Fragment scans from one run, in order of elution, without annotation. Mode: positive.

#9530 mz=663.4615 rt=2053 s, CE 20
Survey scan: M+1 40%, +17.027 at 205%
peak_mz & Relative \\
663.463 & 100 \\

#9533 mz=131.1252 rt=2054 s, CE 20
peak_mz & Relative \\
86.100 & 100 \\
89.074 & 34 \\
131.123 & 35 \\

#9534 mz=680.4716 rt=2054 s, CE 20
peak_mz & Relative \\
607.398 & 23 \\
608.408 & 10 \\
663.465 & 100 \\
664.467 & 37 \\
665.467 & 12 \\

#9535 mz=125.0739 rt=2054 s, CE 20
peak_mz & Relative \\
125.075 & 100 \\

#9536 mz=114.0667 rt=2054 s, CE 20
peak_mz & Relative \\
70.068 & 92 \\
114.071 & 100 \\

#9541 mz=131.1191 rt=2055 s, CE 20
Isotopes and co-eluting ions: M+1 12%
peak_mz & Relative \\
86.100 & 100 \\
131.122 & 23 \\

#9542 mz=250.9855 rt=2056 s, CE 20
peak_mz & Relative \\
196.971 & 54 \\
223.982 & 100 \\
241.992 & 81 \\

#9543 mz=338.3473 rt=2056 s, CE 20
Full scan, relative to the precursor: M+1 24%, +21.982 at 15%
peak_mz & Relative \\
90.058 & 100 \\
338.347 & 99 \\

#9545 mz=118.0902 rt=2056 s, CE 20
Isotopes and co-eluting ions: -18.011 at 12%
peak_mz & Relative \\
72.084 & 100 \\

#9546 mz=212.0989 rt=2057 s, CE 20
peak_mz & Relative \\
212.099 & 100 \\

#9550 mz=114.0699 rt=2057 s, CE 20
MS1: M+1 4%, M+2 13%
peak_mz & Relative \\
70.068 & 81 \\
114.070 & 100 \\

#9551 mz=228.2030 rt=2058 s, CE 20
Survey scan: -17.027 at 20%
peak_mz & Relative \\
95.089 & 100 \\

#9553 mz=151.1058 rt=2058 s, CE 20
peak_mz & Relative \\
95.064 & 100 \\

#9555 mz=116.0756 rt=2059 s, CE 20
peak_mz & Relative \\
70.069 & 23 \\
72.083 & 100 \\
114.070 & 15 \\

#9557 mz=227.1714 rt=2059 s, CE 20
peak_mz & Relative \\
95.089 & 100 \\
109.105 & 85 \\

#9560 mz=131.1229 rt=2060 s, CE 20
peak_mz & Relative \\
86.100 & 100 \\
131.123 & 20 \\

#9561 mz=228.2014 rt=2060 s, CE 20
peak_mz & Relative \\
67.057 & 62 \\
95.090 & 100 \\

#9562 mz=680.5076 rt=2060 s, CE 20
peak_mz & Relative \\
607.403 & 21 \\
663.464 & 100 \\
664.468 & 61 \\
665.478 & 14 \\

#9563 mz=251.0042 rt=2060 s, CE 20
peak_mz & Relative \\
196.972 & 75 \\
223.982 & 100 \\
241.994 & 94 \\

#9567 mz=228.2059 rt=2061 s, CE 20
peak_mz & Relative \\
67.058 & 63 \\
81.073 & 72 \\
95.089 & 100 \\
109.105 & 59 \\

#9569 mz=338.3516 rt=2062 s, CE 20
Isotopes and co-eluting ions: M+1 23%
peak_mz & Relative \\
338.349 & 100 \\

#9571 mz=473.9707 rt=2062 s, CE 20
peak_mz & Relative \\
473.966 & 100 \\

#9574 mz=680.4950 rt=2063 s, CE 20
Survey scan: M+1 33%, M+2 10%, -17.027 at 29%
peak_mz & Relative \\
607.397 & 15 \\
608.402 & 10 \\
663.466 & 100 \\
664.468 & 51 \\
665.475 & 13 \\

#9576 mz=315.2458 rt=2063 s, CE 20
peak_mz & Relative \\
91.058 & 100 \\
149.026 & 23 \\

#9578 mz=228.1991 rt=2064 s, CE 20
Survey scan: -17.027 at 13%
peak_mz & Relative \\
81.074 & 69 \\
95.089 & 100 \\
109.105 & 61 \\

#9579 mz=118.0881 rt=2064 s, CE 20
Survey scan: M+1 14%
peak_mz & Relative \\
70.069 & 23 \\
72.084 & 100 \\

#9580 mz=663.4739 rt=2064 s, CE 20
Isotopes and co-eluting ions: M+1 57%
peak_mz & Relative \\
663.461 & 100 \\

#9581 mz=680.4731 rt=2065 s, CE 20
peak_mz & Relative \\
607.402 & 19 \\
608.408 & 10 \\
663.465 & 100 \\
664.465 & 55 \\
665.471 & 14 \\

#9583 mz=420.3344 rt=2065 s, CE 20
peak_mz & Relative \\
171.143 & 100 \\

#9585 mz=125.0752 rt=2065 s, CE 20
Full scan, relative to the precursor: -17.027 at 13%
peak_mz & Relative \\
125.076 & 100 \\

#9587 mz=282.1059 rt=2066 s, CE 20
peak_mz & Relative \\
73.032 & 100 \\
115.041 & 44 \\
282.107 & 83 \\

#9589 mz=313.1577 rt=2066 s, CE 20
peak_mz & Relative \\
91.057 & 100 \\
149.027 & 33 \\
311.206 & 45 \\

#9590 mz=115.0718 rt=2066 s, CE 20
peak_mz & Relative \\
70.068 & 100 \\
72.084 & 86 \\

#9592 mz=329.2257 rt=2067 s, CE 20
peak_mz & Relative \\
91.058 & 100 \\

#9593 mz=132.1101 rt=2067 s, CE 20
peak_mz & Relative \\
86.099 & 100 \\
89.075 & 25 \\

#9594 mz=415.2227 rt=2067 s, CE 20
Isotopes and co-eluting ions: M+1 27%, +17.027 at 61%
peak_mz & Relative \\
119.090 & 100 \\

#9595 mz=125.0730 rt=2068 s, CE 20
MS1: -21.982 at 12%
peak_mz & Relative \\
125.075 & 100 \\

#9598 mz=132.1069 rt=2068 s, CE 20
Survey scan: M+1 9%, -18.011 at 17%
peak_mz & Relative \\
86.100 & 100 \\
89.074 & 27 \\

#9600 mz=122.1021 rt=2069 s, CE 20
peak_mz & Relative \\
122.100 & 100 \\

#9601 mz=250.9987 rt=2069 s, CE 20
peak_mz & Relative \\
196.971 & 48 \\
223.982 & 74 \\
241.993 & 100 \\

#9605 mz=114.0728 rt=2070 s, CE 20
peak_mz & Relative \\
70.069 & 53 \\
114.071 & 100 \\

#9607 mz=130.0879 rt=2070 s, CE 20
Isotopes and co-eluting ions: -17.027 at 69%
peak_mz & Relative \\
86.099 & 100 \\

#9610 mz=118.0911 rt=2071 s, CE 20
peak_mz & Relative \\
72.084 & 100 \\

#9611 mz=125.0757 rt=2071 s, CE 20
peak_mz & Relative \\
84.047 & 95 \\
125.076 & 100 \\

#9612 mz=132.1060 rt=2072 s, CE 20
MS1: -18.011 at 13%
peak_mz & Relative \\
86.100 & 100 \\

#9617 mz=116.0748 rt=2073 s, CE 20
peak_mz & Relative \\
70.068 & 48 \\
72.084 & 100 \\
114.071 & 22 \\

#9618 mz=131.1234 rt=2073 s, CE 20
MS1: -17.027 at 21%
peak_mz & Relative \\
86.099 & 100 \\
89.073 & 29 \\

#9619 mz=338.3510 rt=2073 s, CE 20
peak_mz & Relative \\
90.058 & 97 \\
338.347 & 100 \\

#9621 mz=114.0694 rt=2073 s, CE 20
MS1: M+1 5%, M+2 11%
peak_mz & Relative \\
70.068 & 69 \\
114.070 & 100 \\

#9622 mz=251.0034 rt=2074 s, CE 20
peak_mz & Relative \\
196.970 & 49 \\
223.981 & 100 \\
241.993 & 66 \\

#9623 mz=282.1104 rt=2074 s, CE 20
peak_mz & Relative \\
73.032 & 100 \\
282.107 & 83 \\

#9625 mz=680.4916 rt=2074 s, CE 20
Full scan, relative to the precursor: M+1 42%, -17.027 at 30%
peak_mz & Relative \\
607.403 & 15 \\
608.405 & 7 \\
663.463 & 100 \\
664.465 & 35 \\
665.471 & 9 \\

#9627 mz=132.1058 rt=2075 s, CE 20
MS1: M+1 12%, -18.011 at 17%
peak_mz & Relative \\
86.100 & 100 \\

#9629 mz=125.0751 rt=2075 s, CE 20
peak_mz & Relative \\
84.048 & 100 \\

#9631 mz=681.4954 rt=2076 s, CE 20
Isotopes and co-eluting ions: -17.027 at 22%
peak_mz & Relative \\
607.401 & 20 \\
608.409 & 10 \\
663.461 & 100 \\
664.464 & 53 \\
665.471 & 13 \\

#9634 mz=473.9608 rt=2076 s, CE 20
peak_mz & Relative \\
464.967 & 77 \\
473.966 & 100 \\

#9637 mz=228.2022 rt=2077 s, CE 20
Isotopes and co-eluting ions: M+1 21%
peak_mz & Relative \\
81.073 & 82 \\
95.089 & 100 \\
109.105 & 73 \\

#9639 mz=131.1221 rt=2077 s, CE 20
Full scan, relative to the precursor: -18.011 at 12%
peak_mz & Relative \\
86.100 & 100 \\
131.122 & 17 \\

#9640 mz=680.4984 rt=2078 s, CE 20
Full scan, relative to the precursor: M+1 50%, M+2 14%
peak_mz & Relative \\
607.403 & 21 \\
608.403 & 9 \\
663.463 & 100 \\
664.464 & 47 \\
665.468 & 11 \\

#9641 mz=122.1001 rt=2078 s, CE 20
peak_mz & Relative \\
122.101 & 100 \\

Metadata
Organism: Homo sapiens
Instrument: Bruker Impact II QqTOF
Preparation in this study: Serum extracted with methanol and methyl tert-butyl ether, polar phase reconstituted in acetonitrile/water; HILIC (SeQuant ZIC-pHILIC) LC-MS/MS on Bruker Impact II QqTOF, data-dependent acquisition, positive mode.
Study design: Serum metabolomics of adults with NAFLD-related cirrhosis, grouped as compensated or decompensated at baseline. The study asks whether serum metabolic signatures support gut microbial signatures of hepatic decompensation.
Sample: clinical group: decompensated NAFLD-related cirrhosis; method: HILIC; SeQuant ZIC-pHILIC Column; Bruker Impact II QqTOF; material: serum; chromatography: HILIC; SeQuant ZIC-pHILIC Column
Dataset: Cirrhosis-related metabolomics study
